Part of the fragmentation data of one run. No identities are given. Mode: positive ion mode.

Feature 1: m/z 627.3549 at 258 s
267.052 <5>
627.354 <100>

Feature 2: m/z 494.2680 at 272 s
144.078 <6>
491.264 <5>
491.764 <13>
494.269 <100>

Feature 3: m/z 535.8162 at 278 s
133.086 <53>
144.076 <50>
177.113 <100>
523.263 <45>

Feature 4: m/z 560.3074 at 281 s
166.087 <5>
221.138 <6>
557.799 <5>
560.308 <100>

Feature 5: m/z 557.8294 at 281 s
133.085 <74>
144.076 <100>

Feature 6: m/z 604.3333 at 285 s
133.085 <12>
144.077 <6>
166.086 <6>
177.112 <9>
221.141 <5>
604.331 <100>

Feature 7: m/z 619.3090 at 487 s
499.364 <9>
619.309 <100>

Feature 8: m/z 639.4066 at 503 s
553.307 <5>
639.408 <100>

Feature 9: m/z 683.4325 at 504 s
177.113 <4>
683.431 <100>

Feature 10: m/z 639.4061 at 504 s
639.409 <100>

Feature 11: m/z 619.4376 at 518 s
619.436 <100>

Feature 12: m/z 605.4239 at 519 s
605.245 <1>
605.423 <100>

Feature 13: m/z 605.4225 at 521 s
261.222 <4>
605.423 <100>

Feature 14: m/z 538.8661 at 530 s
133.088 <100>
144.079 <57>
177.112 <100>
178.118 <84>
188.105 <68>
333.189 <93>

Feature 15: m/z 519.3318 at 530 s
133.086 <8>
144.077 <6>
160.977 <3>
166.091 <3>
177.114 <4>
204.042 <3>
333.189 <7>
397.123 <3>
517.367 <21>
519.330 <100>

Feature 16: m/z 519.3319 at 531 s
133.084 <7>
160.976 <4>
162.988 <4>
177.111 <8>
297.008 <4>
333.192 <4>
375.211 <4>
377.213 <10>
517.372 <28>
519.331 <100>

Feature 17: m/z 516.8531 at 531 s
133.085 <100>
144.074 <34>
166.090 <35>
177.112 <66>
289.167 <43>
331.174 <34>
375.197 <35>
377.213 <63>

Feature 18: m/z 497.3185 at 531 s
133.085 <14>
144.076 <5>
166.087 <4>
177.113 <9>
333.187 <6>
375.195 <4>
377.214 <4>
427.209 <5>
497.319 <100>

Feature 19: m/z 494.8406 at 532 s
102.069 <38>
133.085 <84>
144.077 <70>
166.092 <42>
177.112 <100>
188.104 <30>
221.140 <41>
287.151 <29>
289.161 <34>
333.190 <97>
375.200 <33>
377.212 <33>
378.221 <31>
419.220 <48>
463.242 <34>

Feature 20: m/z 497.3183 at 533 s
133.086 <10>
144.075 <5>
177.114 <9>
221.136 <9>
333.188 <12>
377.224 <6>
463.264 <4>
497.317 <100>

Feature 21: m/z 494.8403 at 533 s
133.088 <62>
144.076 <85>
177.110 <100>
199.090 <34>
221.142 <34>
289.159 <45>
333.189 <38>
377.215 <49>
421.237 <33>
427.213 <34>

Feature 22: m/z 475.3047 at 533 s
133.086 <6>
144.076 <7>
166.088 <4>
177.113 <8>
289.161 <5>
333.188 <6>
377.209 <7>
419.228 <4>
429.272 <4>
472.300 <6>
472.801 <5>
473.344 <22>
475.305 <100>

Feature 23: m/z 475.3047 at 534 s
133.083 <9>
145.077 <3>
177.109 <8>
221.139 <5>
289.161 <3>
333.187 <4>
377.210 <4>
472.291 <8>
472.794 <6>
473.342 <20>
475.304 <100>

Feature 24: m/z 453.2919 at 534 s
133.087 <6>
144.078 <6>
177.116 <7>
184.042 <13>
221.133 <5>
289.164 <6>
333.189 <5>
437.225 <6>
450.284 <7>
450.789 <7>
453.291 <100>

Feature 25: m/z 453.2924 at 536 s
133.087 <6>
166.091 <11>
177.110 <10>
184.043 <7>
207.055 <6>
221.143 <6>
289.164 <7>
333.187 <10>
377.218 <8>
450.285 <6>
453.291 <100>

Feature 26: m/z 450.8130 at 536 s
102.067 <97>
133.088 <94>
144.074 <100>
289.155 <76>
333.186 <71>

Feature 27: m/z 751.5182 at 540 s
62.112 <1>
751.518 <100>

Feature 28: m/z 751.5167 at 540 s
133.085 <1>
748.555 <1>
751.517 <100>

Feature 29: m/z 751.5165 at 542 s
663.466 <4>
751.515 <100>

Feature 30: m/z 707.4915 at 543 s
707.491 <100>

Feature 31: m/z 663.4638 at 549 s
661.412 <8>
663.465 <100>

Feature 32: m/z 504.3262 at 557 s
144.074 <5>
177.115 <10>
289.160 <6>
377.209 <5>
413.273 <5>
501.360 <6>
504.324 <100>

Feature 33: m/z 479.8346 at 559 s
133.084 <72>
144.075 <77>
177.113 <100>
188.102 <27>
221.136 <26>
283.176 <34>
377.216 <49>
421.238 <29>
427.300 <31>

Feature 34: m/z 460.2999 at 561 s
133.088 <14>
177.110 <8>
460.299 <100>

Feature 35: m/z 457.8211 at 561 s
133.086 <58>
144.078 <90>
177.113 <90>
421.247 <100>

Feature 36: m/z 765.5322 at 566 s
765.530 <100>

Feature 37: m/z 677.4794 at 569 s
283.266 <2>
677.481 <100>

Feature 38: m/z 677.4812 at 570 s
133.087 <1>
677.481 <100>

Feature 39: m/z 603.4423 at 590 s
603.442 <100>

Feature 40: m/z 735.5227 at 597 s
735.522 <100>

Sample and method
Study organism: Homo sapiens
MS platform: maXis
Health: no asthma
Material: child mattress dust
Title: Mattress Dust
